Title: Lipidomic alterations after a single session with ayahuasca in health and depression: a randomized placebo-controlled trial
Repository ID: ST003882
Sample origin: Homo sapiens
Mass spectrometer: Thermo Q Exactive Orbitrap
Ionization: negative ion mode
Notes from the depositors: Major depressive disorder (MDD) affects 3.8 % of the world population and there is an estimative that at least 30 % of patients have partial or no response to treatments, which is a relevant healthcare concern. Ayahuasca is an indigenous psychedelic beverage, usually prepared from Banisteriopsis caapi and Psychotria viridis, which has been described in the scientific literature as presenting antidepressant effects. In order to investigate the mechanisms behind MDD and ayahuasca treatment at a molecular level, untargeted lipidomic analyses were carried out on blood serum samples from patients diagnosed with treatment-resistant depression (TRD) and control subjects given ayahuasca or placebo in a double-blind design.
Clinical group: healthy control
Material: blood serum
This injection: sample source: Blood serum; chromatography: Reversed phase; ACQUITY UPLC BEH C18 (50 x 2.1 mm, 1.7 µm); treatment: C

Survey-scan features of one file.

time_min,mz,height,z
1.48,408.879,1.1e5,-
1.48,146.973,1.0e5,-
1.48,756.163,8.1e4,-
1.50,141.012,3.7e5,-
1.50,753.190,2.5e5,1
1.50,378.059,9.0e4,-
1.52,413.197,2.0e5,1
1.52,451.171,8.9e4,-
1.53,987.092,1.2e5,1
1.53,459.203,1.2e5,-
1.53,125.900,1.1e5,-
1.55,469.140,4.2e5,1
1.55,817.202,2.0e5,-
1.55,431.184,1.7e5,-
1.55,443.260,1.5e5,-
1.56,499.171,1.6e5,-
1.58,156.944,3.8e5,-
1.58,234.103,2.2e5,-
1.58,467.313,1.3e5,-
1.59,314.873,1.1e5,-
1.61,188.898,1.6e5,-
1.63,125.900,1.0e5,-
1.64,435.861,1.2e5,-
1.64,572.805,1.1e5,-
1.66,211.931,8.4e4,-
1.67,278.001,2.8e5,-
1.67,144.028,1.3e5,-
1.67,279.918,1.2e5,-
1.67,289.909,9.7e4,-
1.67,467.374,8.2e4,-
1.68,190.895,9.9e4,-
1.69,434.861,4.0e5,-
1.69,220.119,8.4e4,-
1.71,753.189,1.1e5,-
1.72,512.839,1.4e5,-
1.72,218.963,8.9e4,-
1.73,469.885,1.3e5,-
1.74,293.891,2.9e5,-
1.74,130.992,1.2e5,-
1.74,433.955,1.1e5,-
1.74,125.043,9.8e4,-
1.76,375.894,1.8e5,-
1.76,236.953,9.7e4,-
1.76,365.889,8.5e4,-
1.76,225.113,8.2e4,-
1.77,817.202,1.6e5,-
1.77,385.971,1.1e5,-
1.77,220.996,1.0e5,-
1.77,236.992,9.4e4,-
1.78,355.978,4.7e5,-
1.78,366.886,1.7e5,-
1.78,546.259,1.4e5,-
1.78,372.866,9.5e4,-
1.78,172.950,8.1e4,-
1.79,392.906,3.1e5,1
1.79,561.307,2.4e5,1
1.79,234.976,1.4e5,-
1.79,494.828,1.0e5,-
1.79,293.946,9.9e4,-
1.79,300.912,8.3e4,-
1.80,292.946,4.8e5,-
1.80,147.963,1.5e5,-
1.80,436.858,8.8e4,-
1.82,334.897,1.9e5,-
1.82,433.235,1.2e5,-
1.82,348.876,1.1e5,-
1.82,256.920,1.0e5,-
1.83,315.927,3.4e5,-
1.83,311.902,2.9e5,-
1.83,312.899,2.4e5,-
1.83,294.888,1.8e5,-
1.83,251.202,1.5e5,-
1.84,209.969,3.9e5,-
1.84,144.028,1.9e5,-
1.84,140.913,9.6e4,-
1.85,125.900,1.0e5,-
1.87,230.028,1.3e5,-
1.88,131.061,8.5e4,-
1.89,501.917,1.6e5,-
1.89,358.891,1.4e5,-
1.90,280.979,5.0e5,-
1.90,410.987,3.9e5,-
1.90,649.009,3.6e5,-
1.90,664.922,3.5e5,-
1.90,417.213,2.9e5,-
1.90,164.957,2.5e5,-
1.90,627.018,2.5e5,-
1.90,537.347,2.3e5,-
1.90,449.098,2.1e5,-
1.90,522.897,2.1e5,-
1.90,881.214,1.9e5,-
1.90,331.140,1.7e5,-
1.90,329.160,1.5e5,-
1.90,333.155,1.5e5,-
1.90,217.108,1.4e5,-
1.90,528.985,1.3e5,-
1.90,419.913,1.3e5,-
1.90,405.213,9.9e4,-
1.90,303.145,8.3e4,-
1.92,783.026,5.3e5,-
